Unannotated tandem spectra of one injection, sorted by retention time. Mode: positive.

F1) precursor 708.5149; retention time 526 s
(230.167, 102) / (255.233, 114) / (327.078, 216) / (328.083, 114) / (365.134, 157) / (366.144, 125) / (383.141, 475) / (439.203, 431) /
(440.205, 231) / (495.267, 404) / (496.269, 118) / (663.456, 1000) / (664.461, 255) / (708.510, 424)

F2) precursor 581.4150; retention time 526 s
(115.112, 155) / (199.167, 229) / (227.200, 1000) / (233.175, 151) / (272.195, 163) / (569.431, 264) / (569.932, 190) / (571.411, 295) /
(571.906, 248) / (578.456, 213) / (578.910, 155) / (578.940, 202) / (579.418, 209) / (581.414, 698)

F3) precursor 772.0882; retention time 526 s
(115.113, 573) / (159.139, 153) / (173.153, 603) / (174.154, 153) / (227.199, 153) / (231.196, 345) / (233.177, 315) / (289.237, 198) /
(298.743, 217) / (307.753, 236) / (327.760, 168) / (349.258, 176) / (356.783, 374) / (772.080, 1000)

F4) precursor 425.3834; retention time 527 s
(91.054, 149) / (107.087, 114) / (109.102, 116) / (117.073, 99) / (119.087, 99) / (135.116, 151) / (137.134, 144) / (163.147, 99) /
(195.179, 104) / (203.180, 101) / (215.179, 111) / (217.199, 157) / (423.371, 151) / (425.378, 1000)

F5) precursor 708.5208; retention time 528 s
(135.044, 209) / (307.107, 141) / (327.078, 509) / (328.081, 124) / (365.137, 231) / (383.142, 761) / (385.140, 141) / (439.202, 675) /
(440.211, 244) / (495.265, 513) / (496.266, 244) / (607.383, 154) / (663.456, 1000) / (664.454, 440)

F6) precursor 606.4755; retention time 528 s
(117.095, 107) / (173.154, 119) / (227.205, 98) / (269.723, 96) / (272.204, 65) / (274.180, 58) / (327.763, 110) / (465.366, 110) /
(597.957, 319) / (598.459, 166) / (598.962, 210) / (600.446, 68) / (604.523, 82) / (606.467, 1000)

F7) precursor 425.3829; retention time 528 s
(105.069, 520) / (109.103, 700) / (111.118, 430) / (135.115, 460) / (137.129, 700) / (149.132, 1000) / (161.131, 550) / (177.164, 590) /
(189.164, 410) / (191.178, 560) / (231.212, 620) / (240.185, 480) / (283.244, 480) / (407.361, 590)

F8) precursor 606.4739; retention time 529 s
(115.112, 55) / (117.090, 56) / (173.153, 67) / (175.134, 68) / (231.196, 62) / (233.175, 51) / (272.196, 79) / (356.776, 38) /
(597.955, 298) / (598.455, 207) / (598.961, 80) / (600.430, 59) / (603.419, 43) / (606.467, 1000)

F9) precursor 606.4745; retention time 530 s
(115.112, 72) / (117.092, 56) / (173.153, 132) / (231.196, 53) / (233.176, 36) / (269.719, 32) / (298.738, 34) / (327.759, 40) /
(597.953, 227) / (598.456, 161) / (598.957, 85) / (599.459, 32) / (600.435, 51) / (606.467, 1000)

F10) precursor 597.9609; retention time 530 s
(115.114, 113) / (117.090, 92) / (141.113, 292) / (173.154, 784) / (231.197, 143) / (233.176, 184) / (241.198, 99) / (242.127, 184) /
(289.242, 97) / (298.742, 145) / (347.278, 131) / (356.792, 99) / (405.327, 101) / (597.953, 1000)

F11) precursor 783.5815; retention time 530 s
(115.112, 91) / (117.091, 120) / (173.154, 192) / (175.134, 44) / (231.196, 38) / (233.175, 38) / (365.134, 74) / (780.594, 1000) /
(781.094, 886) / (781.598, 543) / (783.573, 694)

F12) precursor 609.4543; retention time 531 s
(115.112, 141) / (117.091, 96) / (173.154, 251) / (231.196, 100) / (233.176, 88) / (269.720, 75) / (597.954, 277) / (598.457, 237) /
(598.959, 121) / (600.430, 118) / (606.468, 928) / (606.970, 933) / (607.471, 514) / (609.449, 1000)

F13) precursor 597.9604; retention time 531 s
(115.112, 330) / (117.091, 252) / (141.114, 266) / (173.154, 734) / (175.132, 213) / (214.155, 174) / (231.194, 418) / (233.174, 254) /
(243.176, 152) / (269.717, 285) / (291.215, 135) / (298.740, 324) / (327.764, 225) / (597.955, 1000)

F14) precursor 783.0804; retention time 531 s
(115.112, 91) / (117.091, 59) / (173.154, 136) / (227.200, 56) / (231.196, 56) / (233.175, 49) / (365.133, 56) / (369.259, 37) /
(772.580, 32) / (780.592, 1000) / (781.096, 918) / (783.072, 835)

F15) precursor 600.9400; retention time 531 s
(115.112, 472) / (141.115, 310) / (173.154, 966) / (175.132, 212) / (231.196, 444) / (233.175, 260) / (241.202, 201) / (269.722, 198) /
(272.198, 369) / (298.743, 249) / (597.954, 737) / (598.456, 1000) / (598.957, 514) / (600.939, 316)

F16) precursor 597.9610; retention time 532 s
(115.112, 308) / (116.116, 133) / (117.092, 202) / (141.114, 170) / (173.154, 658) / (175.133, 138) / (231.194, 312) / (233.175, 273) /
(243.176, 178) / (269.720, 326) / (298.742, 250) / (299.243, 140) / (301.219, 142) / (597.955, 1000)

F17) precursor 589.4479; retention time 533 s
(115.113, 250) / (117.092, 533) / (173.154, 1000) / (174.157, 148) / (175.136, 160) / (199.171, 361) / (231.195, 266) / (233.174, 402) /
(291.214, 521) / (335.217, 164) / (541.403, 148) / (580.416, 168) / (587.429, 197) / (587.739, 188)

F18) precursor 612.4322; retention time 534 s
(173.154, 89) / (214.156, 61) / (231.195, 54) / (243.178, 48) / (272.199, 51) / (301.222, 35) / (600.434, 56) / (600.935, 104) /
(601.436, 62) / (608.946, 731) / (609.448, 1000) / (609.950, 453) / (610.451, 133) / (612.428, 263)

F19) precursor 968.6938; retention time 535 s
(187.030, 93) / (211.094, 74) / (227.201, 996) / (228.202, 218) / (229.215, 82) / (241.215, 93) / (309.127, 78) / (471.352, 82) /
(721.557, 89) / (773.469, 86) / (882.497, 89) / (962.649, 86) / (966.013, 89) / (968.683, 1000)

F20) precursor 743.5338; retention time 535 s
(145.101, 95) / (162.010, 87) / (233.177, 107) / (273.190, 95) / (347.270, 107) / (356.778, 91) / (359.235, 99) / (365.308, 95) /
(490.315, 107) / (512.704, 103) / (723.524, 91) / (729.402, 99) / (741.518, 95) / (743.527, 1000)

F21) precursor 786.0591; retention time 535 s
(115.113, 58) / (173.155, 81) / (174.158, 54) / (227.199, 95) / (228.205, 60) / (365.139, 98) / (429.281, 89) / (717.503, 54) /
(782.101, 111) / (782.600, 96) / (783.068, 896) / (783.573, 1000) / (784.074, 689) / (786.052, 378)

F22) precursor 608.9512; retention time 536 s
(115.112, 57) / (117.091, 50) / (173.154, 149) / (231.196, 64) / (233.176, 46) / (298.739, 47) / (597.955, 230) / (598.455, 146) /
(598.958, 100) / (600.432, 80) / (600.934, 55) / (606.468, 744) / (606.970, 664) / (608.946, 1000)

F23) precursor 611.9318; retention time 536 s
(115.111, 56) / (173.153, 75) / (214.156, 55) / (231.193, 47) / (243.176, 42) / (272.194, 38) / (301.215, 47) / (543.393, 35) /
(600.431, 59) / (600.932, 73) / (608.946, 1000) / (609.447, 907) / (609.950, 429) / (611.926, 572)

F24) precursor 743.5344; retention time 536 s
(200.857, 79) / (227.197, 125) / (252.080, 79) / (269.249, 76) / (273.200, 92) / (543.345, 105) / (561.387, 76) / (617.463, 95) /
(648.480, 105) / (661.485, 95) / (716.934, 86) / (740.521, 79) / (740.561, 95) / (743.526, 1000)

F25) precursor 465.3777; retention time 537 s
(105.077, 704) / (122.101, 1000) / (131.086, 778) / (149.133, 741) / (213.008, 778) / (221.142, 704) / (227.209, 778) / (243.939, 519) /
(283.951, 704) / (422.321, 704) / (422.371, 741) / (445.381, 741) / (462.392, 704) / (463.351, 666)

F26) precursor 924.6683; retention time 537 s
(227.200, 175) / (228.204, 65) / (247.935, 89) / (319.932, 56) / (321.930, 87) / (433.944, 57) / (453.952, 49) / (565.962, 56) /
(677.977, 103) / (678.975, 60) / (789.990, 189) / (922.010, 1000) / (923.016, 203) / (924.660, 144)

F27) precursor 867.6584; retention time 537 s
(103.039, 69) / (108.086, 71) / (115.077, 86) / (115.112, 185) / (116.115, 99) / (117.091, 107) / (173.156, 112) / (231.195, 109) /
(233.177, 132) / (309.282, 135) / (387.265, 94) / (389.252, 69) / (864.713, 79) / (867.658, 1000)

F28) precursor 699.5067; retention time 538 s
(95.084, 96) / (129.093, 78) / (175.131, 78) / (265.250, 85) / (283.254, 114) / (357.289, 78) / (430.306, 78) / (481.371, 78) /
(617.456, 199) / (618.461, 139) / (619.461, 146) / (690.977, 78) / (696.553, 103) / (699.501, 1000)

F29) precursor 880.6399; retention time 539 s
(123.116, 78) / (141.087, 72) / (171.142, 61) / (199.170, 139) / (213.188, 64) / (227.200, 1000) / (228.205, 267) / (255.229, 110) /
(269.261, 64) / (297.273, 67) / (788.613, 72) / (864.610, 64) / (873.084, 72) / (880.634, 493)

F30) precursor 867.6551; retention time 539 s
(115.112, 213) / (117.091, 144) / (159.136, 68) / (173.152, 186) / (209.160, 79) / (231.160, 118) / (231.195, 131) / (233.176, 97) /
(291.220, 173) / (737.494, 89) / (829.506, 68) / (861.762, 66) / (864.531, 81) / (867.656, 1000)

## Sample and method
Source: Homo sapiens
Mass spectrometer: maXis
Preparation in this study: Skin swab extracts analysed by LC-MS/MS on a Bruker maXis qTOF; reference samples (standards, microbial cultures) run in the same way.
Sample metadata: material: skin swab
Project: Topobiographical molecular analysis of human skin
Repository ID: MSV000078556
